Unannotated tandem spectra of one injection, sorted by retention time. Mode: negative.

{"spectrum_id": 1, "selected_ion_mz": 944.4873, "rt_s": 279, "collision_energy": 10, "ions": [[898.4854, 100], [899.4823, 46], [944.4877, 46], [574.3734, 35], [716.5551, 27], [882.5125, 26], [523.7055, 24], [713.9536, 24], [785.1882, 21], [921.7367, 16]]}

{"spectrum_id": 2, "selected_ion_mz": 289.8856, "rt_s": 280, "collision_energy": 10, "ions": [[209.8785, 100], [162.5190, 63]]}

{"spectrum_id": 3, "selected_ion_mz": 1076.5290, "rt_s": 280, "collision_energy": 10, "ions": [[1030.5228, 100], [1076.5275, 90], [1031.5264, 35], [1030.5559, 20], [868.4772, 12], [1032.5255, 10], [927.3431, 7], [898.4758, 7], [261.1013, 6], [898.4957, 5]]}

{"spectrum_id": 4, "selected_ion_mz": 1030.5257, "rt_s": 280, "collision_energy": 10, "ions": [[1030.5292, 100], [944.9772, 8], [779.2598, 7], [795.3450, 6], [898.4816, 5], [869.4606, 4], [764.1169, 4], [755.7931, 4], [868.4590, 4], [998.9706, 3]]}

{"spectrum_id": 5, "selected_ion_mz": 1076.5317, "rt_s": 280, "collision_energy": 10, "ions": [[1030.5239, 100], [1031.5381, 68], [1076.5262, 54], [1076.5447, 36], [1032.5344, 15], [1030.5710, 7], [736.4288, 7], [1031.5062, 7], [1032.5563, 6], [750.0551, 5]]}

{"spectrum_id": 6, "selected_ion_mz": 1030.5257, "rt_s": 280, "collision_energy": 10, "ions": [[1030.5243, 100], [632.0058, 12], [870.2100, 11], [89.0527, 7], [517.7145, 6], [797.3853, 6], [841.9617, 4], [955.6744, 4], [810.7957, 3], [859.6991, 3]]}

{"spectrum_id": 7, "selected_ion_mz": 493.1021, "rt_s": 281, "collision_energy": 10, "ions": [[293.7668, 100], [407.7745, 79], [332.9338, 65], [218.1353, 56], [116.9278, 54], [332.0422, 50], [316.0284, 48], [381.8107, 48], [390.7388, 38], [271.0238, 37]]}

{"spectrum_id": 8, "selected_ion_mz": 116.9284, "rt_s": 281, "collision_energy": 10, "ions": [[116.9272, 100]]}

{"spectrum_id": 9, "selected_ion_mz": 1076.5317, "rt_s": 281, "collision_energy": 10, "ions": [[1030.5278, 100], [1076.5284, 75], [1031.5225, 40], [1032.5374, 12], [970.3395, 9], [869.4761, 7], [737.4579, 6], [781.4440, 6], [898.4753, 6], [163.8737, 5]]}

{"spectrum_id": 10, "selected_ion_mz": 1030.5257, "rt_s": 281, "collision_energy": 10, "ions": [[1030.5179, 100], [868.4829, 48], [670.4052, 44], [698.3947, 30], [87.0098, 19], [736.4230, 16], [814.3109, 16], [683.3884, 13], [983.3282, 13], [983.4301, 13]]}

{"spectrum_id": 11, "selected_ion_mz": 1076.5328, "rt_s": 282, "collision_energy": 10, "ions": [[1030.5334, 100], [1076.5342, 99], [1031.5237, 46], [957.0922, 33], [554.1307, 28], [159.8659, 22], [1032.5328, 21], [856.0064, 20], [55.0855, 19], [860.1382, 19]]}

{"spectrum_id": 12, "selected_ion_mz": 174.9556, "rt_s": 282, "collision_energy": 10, "ions": [[86.9753, 100], [130.9649, 59], [140.9370, 48]]}

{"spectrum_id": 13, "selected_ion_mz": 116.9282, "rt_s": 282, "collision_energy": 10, "ions": [[116.9269, 100], [99.9300, 85]]}

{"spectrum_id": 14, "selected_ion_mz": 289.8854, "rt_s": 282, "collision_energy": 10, "ions": [[197.9612, 100], [147.0455, 49], [155.9508, 37], [271.8694, 37]]}

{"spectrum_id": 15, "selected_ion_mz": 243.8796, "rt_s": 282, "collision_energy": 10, "ions": [[222.8395, 100], [206.8736, 69], [227.8957, 65], [208.8600, 57], [74.0230, 47], [149.9075, 43], [174.9546, 41], [119.0205, 35], [207.8571, 31]]}

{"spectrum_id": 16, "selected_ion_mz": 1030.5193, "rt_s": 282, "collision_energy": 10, "ions": [[154.9939, 100], [198.8591, 88], [169.9377, 85], [952.1501, 45]]}

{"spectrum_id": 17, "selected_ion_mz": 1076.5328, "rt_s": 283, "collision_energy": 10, "ions": [[1076.5448, 100], [1030.5459, 38], [1030.5244, 30], [1032.6370, 29], [984.4429, 22], [1030.9620, 21], [1030.5641, 15], [1055.2443, 14], [1032.5781, 13], [1032.6154, 9]]}

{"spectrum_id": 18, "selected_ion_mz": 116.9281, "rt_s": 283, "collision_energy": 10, "ions": [[116.9296, 100], [99.9248, 70]]}

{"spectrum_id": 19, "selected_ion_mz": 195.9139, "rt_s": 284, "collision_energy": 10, "ions": [[167.9932, 100]]}

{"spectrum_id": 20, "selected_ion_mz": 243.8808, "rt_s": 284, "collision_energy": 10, "ions": [[174.9575, 100], [228.8885, 60], [211.8506, 50], [86.9759, 48], [60.9572, 39]]}

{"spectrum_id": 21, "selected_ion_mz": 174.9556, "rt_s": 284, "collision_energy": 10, "ions": [[174.9568, 100], [118.9677, 80], [86.9730, 43]]}

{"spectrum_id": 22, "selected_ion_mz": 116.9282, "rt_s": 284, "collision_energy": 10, "ions": [[116.9309, 100], [99.9256, 59]]}

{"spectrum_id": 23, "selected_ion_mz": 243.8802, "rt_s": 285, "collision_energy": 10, "ions": [[208.8635, 100], [201.9209, 84], [226.8741, 45], [174.9561, 35], [135.9483, 33]]}

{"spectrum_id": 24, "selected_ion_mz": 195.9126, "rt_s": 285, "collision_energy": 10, "ions": [[131.2715, 100]]}

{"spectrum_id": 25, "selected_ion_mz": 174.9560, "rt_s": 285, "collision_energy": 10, "ions": [[90.9993, 100], [159.8885, 85], [86.9763, 36]]}

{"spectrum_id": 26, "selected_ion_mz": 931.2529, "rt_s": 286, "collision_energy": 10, "ions": [[931.2578, 100], [575.1429, 29], [257.0496, 19], [284.0284, 19], [725.1949, 16], [727.2037, 13], [632.3741, 10], [708.1828, 10], [786.0052, 9], [801.5198, 7]]}

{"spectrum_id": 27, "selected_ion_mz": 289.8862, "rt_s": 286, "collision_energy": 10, "ions": [[207.8620, 100], [226.8739, 84], [245.8630, 78], [226.8804, 45], [271.8721, 40], [244.8830, 39], [212.7512, 31]]}

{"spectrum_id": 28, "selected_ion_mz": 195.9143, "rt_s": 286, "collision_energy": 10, "ions": [[152.8952, 100], [149.9062, 90], [96.2345, 62]]}

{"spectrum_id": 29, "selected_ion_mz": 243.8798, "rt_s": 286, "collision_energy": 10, "ions": [[174.9575, 100], [140.8965, 64], [174.9516, 49], [225.8740, 49], [185.8829, 36], [148.9476, 36]]}

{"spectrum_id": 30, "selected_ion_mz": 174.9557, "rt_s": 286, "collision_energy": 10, "ions": [[174.9562, 100], [146.9641, 60], [130.9649, 44], [86.9753, 34]]}

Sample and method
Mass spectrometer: Waters SYNAPT G2-S
